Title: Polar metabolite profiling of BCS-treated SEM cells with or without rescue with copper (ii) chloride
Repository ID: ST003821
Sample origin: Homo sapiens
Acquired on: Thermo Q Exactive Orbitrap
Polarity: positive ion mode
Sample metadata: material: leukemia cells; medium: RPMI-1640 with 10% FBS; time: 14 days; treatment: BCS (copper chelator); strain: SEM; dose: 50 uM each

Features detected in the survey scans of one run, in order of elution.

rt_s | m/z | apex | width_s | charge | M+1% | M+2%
321 | 125.096 | 1.2e5 | 7 | - | - | -
321 | 89.071 | 9.2e4 | 13 | - | - | -
321 | 664.455 | 7.1e4 | 12 | - | - | -
321 | 171.101 | 6.9e4 | 25 | - | - | -
321 | 337.012 | 6.7e4 | 15 | - | - | -
321 | 143.082 | 6.4e4 | 13 | - | - | -
323 | 111.055 | 2.6e5 | 17 | - | - | -
323 | 418.117 | 2.1e5 | 20 | - | - | -
323 | 410.993 | 1.1e5 | 48 | - | - | -
324 | 581.008 | 9.6e4 | 31 | - | - | -
324 | 154.086 | 8.2e4 | 17 | - | - | -
324 | 138.055 | 8.1e4 | 9 | - | - | -
324 | 293.041 | 7.9e4 | 25 | - | - | -
324 | 188.092 | 6.6e4 | 13 | - | - | -
326 | 90.108 | 4.7e5 | 58 | - | - | -
326 | 413.943 | 2.3e5 | 12 | - | - | -
326 | 395.993 | 1.4e5 | 120 | - | - | -
326 | 187.096 | 6.7e4 | 6 | - | - | -
326 | 169.122 | 6.3e4 | 6 | - | - | -
327 | 131.162 | 1.7e5 | 17 | - | - | -
327 | 302.989 | 1.6e5 | 61 | - | - | -
327 | 174.076 | 1.0e5 | 23 | - | - | -
327 | 353.022 | 8.0e4 | 9 | - | - | -
329 | 187.071 | 1.8e5 | 23 | - | - | -
329 | 234.144 | 1.6e5 | 25 | - | - | -
329 | 94.065 | 8.2e4 | 13 | - | - | -
329 | 280.100 | 7.4e4 | 10 | - | - | -
329 | 202.017 | 6.7e4 | 15 | - | - | -
329 | 213.087 | 6.3e4 | 9 | - | - | -
330 | 193.090 | 1.5e5 | 17 | - | - | -
332 | 163.071 | 1.1e5 | 22 | - | - | -
332 | 195.088 | 9.7e4 | 36 | - | - | -
332 | 169.061 | 8.3e4 | 20 | - | - | -
333 | 103.500 | 4.0e5 | 17 | - | - | -
333 | 428.020 | 2.5e5 | 57 | - | - | -
333 | 159.076 | 2.2e5 | 15 | - | - | -
333 | 413.781 | 1.1e5 | 15 | - | - | -
333 | 271.095 | 1.0e5 | 19 | - | - | -
334 | 414.066 | 2.2e5 | 12 | - | - | -
334 | 413.022 | 1.1e5 | 13 | - | - | -
334 | 172.097 | 1.1e5 | 47 | - | - | -
334 | 101.071 | 8.6e4 | 19 | - | - | -
334 | 340.030 | 7.3e4 | 16 | - | - | -
336 | 810.033 | 2.5e5 | 7 | - | - | -
336 | 814.970 | 2.4e5 | 61 | - | - | -
336 | 392.983 | 2.0e5 | 68 | - | - | -
336 | 778.964 | 1.4e5 | 105 | - | - | -
336 | 140.107 | 1.2e5 | 16 | - | - | -
336 | 788.609 | 8.8e4 | 7 | - | - | -
336 | 185.117 | 7.8e4 | 16 | - | - | -
336 | 198.112 | 6.7e4 | 15 | - | - | -
337 | 103.500 | 4.8e5 | 7 | - | - | -
337 | 352.319 | 9.0e4 | 13 | - | - | -
340 | 414.050 | 4.5e5 | 13 | - | - | -
340 | 397.980 | 1.3e5 | 38 | - | - | -
342 | 535.091 | 6.1e5 | 25 | - | - | -
342 | 810.004 | 4.5e5 | 25 | 1 | 23 | -
342 | 350.985 | 2.8e5 | 25 | - | - | -
342 | 116.143 | 1.4e5 | 23 | - | - | -
342 | 760.953 | 1.3e5 | 47 | - | - | -
342 | 792.945 | 1.3e5 | 48 | - | - | -
342 | 434.332 | 1.2e5 | 61 | - | - | -
342 | 316.176 | 7.4e4 | 28 | - | - | -
343 | 418.131 | 2.1e5 | 15 | - | - | -
343 | 362.973 | 1.6e5 | 13 | - | - | -
343 | 287.221 | 9.0e4 | 22 | - | - | -
343 | 202.493 | 6.8e4 | 39 | - | - | -
345 | 418.125 | 3.7e5 | 26 | - | - | -
345 | 409.944 | 3.6e5 | 26 | - | - | -
345 | 90.219 | 1.2e5 | 26 | - | - | -
346 | 417.996 | 5.5e5 | 60 | 1 | 14 | -
346 | 90.108 | 4.7e5 | 23 | - | - | -
346 | 90.218 | 1.6e5 | 35 | - | - | -
346 | 103.751 | 1.2e5 | 57 | - | - | -
346 | 459.974 | 1.0e5 | 37 | - | - | -
346 | 90.330 | 8.3e4 | 7 | - | - | -
346 | 159.113 | 8.2e4 | 12 | - | - | -
346 | 103.999 | 6.8e4 | 70 | - | - | -
348 | 413.926 | 1.8e5 | 10 | - | - | -
348 | 401.986 | 1.5e5 | 50 | - | - | -
351 | 215.066 | 3.4e5 | 16 | - | - | -
351 | 309.126 | 1.9e5 | 9 | - | - | -
351 | 415.078 | 1.0e5 | 13 | - | - | -
351 | 870.939 | 7.8e4 | 10 | - | - | -
352 | 141.066 | 7.7e5 | 7 | - | - | -
352 | 199.983 | 4.1e5 | 15 | - | - | -
352 | 383.000 | 3.3e5 | 52 | - | - | -
352 | 346.978 | 3.1e5 | 98 | - | - | -
352 | 213.087 | 3.0e5 | 9 | - | - | -
352 | 403.003 | 2.8e5 | 7 | - | - | -
352 | 188.092 | 1.9e5 | 18 | - | - | -
352 | 168.065 | 1.8e5 | 10 | - | - | -
352 | 271.038 | 1.6e5 | 15 | - | - | -
352 | 245.077 | 1.2e5 | 9 | - | - | -
352 | 199.071 | 1.1e5 | 9 | - | - | -
352 | 338.018 | 8.7e4 | 13 | - | - | -
352 | 403.117 | 8.3e4 | 16 | - | - | -
352 | 103.131 | 6.2e4 | 7 | - | - | -
353 | 280.102 | 4.2e5 | 13 | - | - | -
353 | 631.799 | 3.2e5 | 9 | - | - | -
353 | 227.055 | 3.1e5 | 16 | - | - | -
353 | 178.050 | 2.8e5 | 10 | - | - | -
353 | 244.081 | 2.8e5 | 25 | - | - | -
353 | 140.016 | 2.2e5 | 16 | - | - | -
353 | 118.081 | 2.1e5 | 13 | - | - | -
353 | 118.090 | 1.9e5 | 20 | - | - | -
353 | 492.985 | 1.8e5 | 60 | - | - | -
353 | 672.827 | 1.7e5 | 9 | - | - | -
353 | 230.066 | 1.4e5 | 10 | - | - | -
353 | 127.050 | 1.4e5 | 10 | - | - | -
353 | 122.006 | 1.4e5 | 41 | - | - | -
353 | 106.086 | 1.4e5 | 16 | - | - | -
353 | 165.996 | 1.3e5 | 73 | - | - | -
353 | 262.092 | 1.1e5 | 23 | - | - | -
353 | 199.108 | 1.1e5 | 6 | - | - | -
353 | 169.019 | 1.1e5 | 20 | - | - | -
353 | 140.034 | 1.1e5 | 16 | - | - | -
353 | 381.169 | 1.0e5 | 12 | - | - | -
353 | 406.014 | 9.7e4 | 9 | - | - | -
355 | 217.118 | 7.9e5 | 13 | 1 | 11 | -
355 | 158.117 | 7.0e5 | 16 | 1 | 9 | -
355 | 348.993 | 3.8e5 | 41 | - | - | -
355 | 350.002 | 3.6e5 | 105 | - | - | -
355 | 153.042 | 3.5e5 | 85 | - | - | -
355 | 186.076 | 2.2e5 | 57 | - | - | -
355 | 378.101 | 1.6e5 | 6 | - | - | -
355 | 209.092 | 1.3e5 | 13 | - | - | -
355 | 137.023 | 1.3e5 | 18 | - | - | -
355 | 320.999 | 1.2e5 | 23 | - | - | -
355 | 228.232 | 1.1e5 | 68 | - | - | -
355 | 151.039 | 9.2e4 | 22 | - | - | -
355 | 201.052 | 8.5e4 | 12 | - | - | -
356 | 352.017 | 6.9e5 | 70 | 1 | 17 | -
356 | 353.005 | 2.8e5 | 82 | - | - | -
356 | 273.108 | 2.6e5 | 34 | - | - | -
356 | 150.000 | 1.7e5 | 25 | - | - | -
356 | 244.053 | 9.6e4 | 66 | - | - | -
356 | 139.075 | 8.4e4 | 76 | - | - | -
356 | 286.097 | 8.3e4 | 9 | - | - | -
356 | 734.001 | 7.7e4 | 35 | - | - | -
356 | 81.045 | 7.5e4 | 10 | - | - | -
356 | 287.087 | 6.4e4 | 12 | - | - | -
356 | 764.985 | 6.1e4 | 9 | - | - | -
358 | 127.073 | 2.4e5 | 15 | - | - | -
358 | 680.473 | 2.0e5 | 157 | - | - | -
358 | 223.060 | 2.0e5 | 13 | - | - | -
358 | 267.084 | 1.4e5 | 29 | - | - | -
358 | 506.256 | 1.2e5 | 72 | - | - | -
358 | 212.165 | 1.1e5 | 79 | - | - | -
358 | 140.071 | 1.1e5 | 44 | - | - | -
358 | 214.099 | 1.1e5 | 45 | - | - | -
358 | 191.027 | 9.6e4 | 20 | - | - | -
358 | 131.082 | 9.0e4 | 34 | - | - | -
358 | 137.096 | 8.1e4 | 106 | - | - | -
358 | 484.254 | 8.0e4 | 20 | - | - | -
358 | 734.997 | 8.0e4 | 12 | - | - | -
358 | 426.022 | 7.2e4 | 7 | - | - | -
358 | 139.039 | 6.9e4 | 13 | - | - | -
358 | 123.014 | 6.8e4 | 13 | - | - | -
358 | 87.044 | 6.2e4 | 15 | - | - | -
359 | 319.019 | 7.8e5 | 40 | 1 | 16 | -
359 | 176.139 | 5.2e5 | 13 | - | - | -
359 | 132.096 | 2.6e5 | 12 | - | - | -
359 | 185.044 | 2.3e5 | 44 | - | - | -
359 | 283.038 | 1.4e5 | 22 | - | - | -
359 | 664.454 | 1.3e5 | 38 | - | - | -
359 | 233.175 | 1.1e5 | 48 | - | - | -
359 | 461.206 | 1.1e5 | 53 | - | - | -
359 | 158.081 | 1.1e5 | 85 | - | - | -
359 | 254.084 | 1.0e5 | 63 | - | - | -
359 | 786.594 | 1.0e5 | 26 | - | - | -
359 | 253.155 | 9.4e4 | 65 | - | - | -
359 | 312.126 | 9.0e4 | 66 | - | - | -
359 | 182.190 | 8.9e4 | 28 | - | - | -
359 | 762.590 | 8.7e4 | 29 | - | - | -
359 | 314.146 | 8.6e4 | 65 | - | - | -
359 | 215.139 | 7.7e4 | 15 | - | - | -
359 | 230.175 | 7.3e4 | 13 | - | - | -
359 | 287.221 | 7.2e4 | 15 | - | - | -
359 | 123.092 | 7.2e4 | 16 | - | - | -
359 | 151.009 | 6.5e4 | 12 | - | - | -
361 | 173.044 | 4.9e5 | 37 | - | - | -
361 | 124.087 | 2.3e5 | 99 | - | - | -
361 | 217.082 | 2.2e5 | 19 | - | - | -
361 | 312.114 | 2.1e5 | 161 | - | - | -
361 | 445.176 | 1.2e5 | 43 | - | - | -
361 | 400.242 | 1.2e5 | 59 | - | - | -
361 | 352.320 | 1.1e5 | 60 | - | - | -
361 | 79.021 | 1.1e5 | 68 | - | - | -
361 | 157.049 | 1.1e5 | 25 | - | - | -
361 | 238.090 | 9.5e4 | 60 | - | - | -
361 | 136.076 | 8.2e4 | 43 | - | - | -
361 | 169.050 | 8.1e4 | 40 | - | - | -
361 | 493.979 | 7.9e4 | 13 | - | - | -
361 | 198.113 | 7.5e4 | 32 | - | - | -
362 | 231.097 | 3.5e5 | 47 | - | - | -
362 | 374.143 | 2.6e5 | 21 | - | - | -
362 | 91.107 | 2.5e5 | 18 | - | - | -
362 | 245.065 | 1.4e5 | 34 | - | - | -
362 | 448.232 | 1.4e5 | 49 | - | - | -
